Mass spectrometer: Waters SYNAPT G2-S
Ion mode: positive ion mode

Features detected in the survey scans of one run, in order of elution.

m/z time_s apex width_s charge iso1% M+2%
78.978 185 2.0e2 13 - - -
110.002 185 1.9e2 12 - - -
301.076 186 3.8e2 9 - - -
126.981 186 2.7e2 10 - - -
309.188 186 1.4e2 24 - - -
143.953 186 1.3e2 14 - - -
180.944 186 1.2e2 14 - - -
217.100 186 1.1e2 10 - - -
105.027 187 3.0e2 6 - - -
92.959 187 1.7e2 19 - - -
213.885 187 1.6e2 36 - - -
155.113 187 1.1e2 23 - - -
229.138 190 1.9e2 5 - - -
124.950 190 1.4e2 14 - - -
187.121 190 1.2e2 11 - - -
122.053 191 3.1e2 8 - - -
138.958 191 1.9e2 16 - - -
197.122 191 1.7e2 14 - - -
172.971 191 9.1e1 13 - - -
183.108 192 4.1e2 40 - - -
184.989 192 4.0e2 21 - - -
174.144 192 2.8e2 21 - - -
268.909 192 1.7e2 5 - - -
136.069 192 1.1e2 13 - - -
179.910 192 1.0e2 14 - - -
194.114 194 4.6e2 23 - - -
192.144 194 3.2e2 10 - - -
154.978 194 2.4e2 12 - - -
156.957 194 2.0e2 26 - - -
179.061 194 1.8e2 7 - - -
138.966 194 1.7e2 10 - - -
269.905 194 1.3e2 15 - - -
191.915 194 9.2e1 7 - - -
70.934 194 7.8e1 8 - - -
184.880 194 1.6e2 20 - - -
127.950 194 1.6e2 6 - - -
94.957 194 1.5e2 24 - - -
177.124 194 1.5e2 14 - - -
144.986 194 1.4e2 12 - - -
130.959 194 1.4e2 18 - - -
